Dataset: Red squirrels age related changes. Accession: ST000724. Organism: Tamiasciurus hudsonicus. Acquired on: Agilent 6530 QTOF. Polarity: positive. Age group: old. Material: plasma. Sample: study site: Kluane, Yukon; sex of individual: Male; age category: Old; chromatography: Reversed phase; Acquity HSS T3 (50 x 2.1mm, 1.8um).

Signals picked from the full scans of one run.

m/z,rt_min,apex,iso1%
345.206,13.89,2.9e3,-
292.191,13.90,6.4e3,-
379.212,13.90,3.2e3,27
409.184,13.92,1.4e4,21
193.159,13.92,6.6e3,-
175.148,13.92,3.7e3,17
185.117,13.93,1.2e4,13
203.128,13.93,6.1e3,14
175.149,13.93,3.4e3,-
404.230,13.93,2.7e3,-
299.199,13.98,3.7e3,-
344.243,13.98,2.8e3,-
317.211,13.98,2.7e3,-
533.238,13.99,6.6e3,31
535.251,14.00,6.1e3,32
335.212,14.00,2.6e3,-
443.232,14.01,6.9e3,28
553.237,14.01,6.5e3,-
461.254,14.03,1.3e4,32
285.221,14.03,7.2e3,-
267.210,14.03,6.3e3,23
504.169,14.03,3.0e3,-
549.256,14.03,2.7e3,-
495.260,14.03,1.8e4,31
671.291,14.03,3.9e3,-
488.197,14.03,2.9e3,34
303.232,14.04,8.6e3,24
725.426,14.04,6.1e3,49
447.171,14.04,2.9e3,35
714.299,14.06,5.4e3,-
321.242,14.06,4.6e3,23
223.130,14.07,2.9e3,-
209.118,14.08,8.9e3,17
191.107,14.08,6.4e3,-
713.296,14.08,1.5e4,-
253.144,14.08,4.0e3,-
235.121,14.09,3.0e3,-
708.340,14.10,4.6e3,-
364.128,14.10,4.2e3,43
743.222,14.10,4.0e3,58
579.295,14.10,3.0e3,39
409.185,14.11,1.1e4,-
291.123,14.11,4.2e3,-
706.328,14.12,9.6e3,40
727.250,14.12,3.9e3,44
477.249,14.13,1.6e4,29
265.195,14.13,1.3e4,25
512.286,14.13,9.3e3,-
301.217,14.13,8.9e3,-
171.118,14.13,5.7e3,16
258.103,14.13,5.6e3,39
302.227,14.13,4.8e3,-
531.178,14.13,3.4e3,-
597.306,14.13,3.2e3,38
530.163,14.13,3.0e3,-
533.226,14.14,7.6e3,29
455.227,14.15,9.9e3,25
337.153,14.15,3.6e3,-
295.075,14.16,5.2e3,22
181.085,14.16,5.0e3,-
243.055,14.17,1.0e4,12
155.997,14.17,6.2e3,17
254.049,14.17,5.7e3,-
203.065,14.17,5.2e3,-
55.055,14.17,4.9e3,-
285.068,14.17,4.6e3,-
278.211,14.17,3.5e3,-
355.145,14.17,3.1e3,31
238.076,14.18,6.5e3,-
83.086,14.18,6.4e3,-
273.068,14.18,3.7e3,-
373.199,14.18,2.8e3,-
475.234,14.21,7.2e3,31
299.200,14.21,6.4e3,-
515.232,14.22,7.3e3,33
547.217,14.22,4.0e3,34
281.187,14.22,3.3e3,-
331.192,14.23,2.7e3,-
251.128,14.24,2.9e3,-
322.169,14.25,1.3e4,18
288.121,14.28,3.3e3,27
266.141,14.28,3.4e3,-
277.143,14.28,2.6e3,-
200.070,14.30,3.8e3,-
360.207,14.30,2.6e3,-
207.104,14.30,2.6e3,-
149.132,14.31,1.3e4,13
167.142,14.31,8.4e3,13
378.215,14.31,8.1e3,24
293.142,14.31,2.7e3,21
325.180,14.32,4.3e3,23
531.223,14.32,3.1e3,36
673.308,14.33,7.7e3,36
655.304,14.33,2.7e3,43
241.142,14.33,6.5e3,14
343.190,14.33,3.6e3,-
187.134,14.33,3.4e3,-
155.108,14.33,2.8e3,-
249.111,14.35,1.6e4,-
209.118,14.36,1.3e4,18
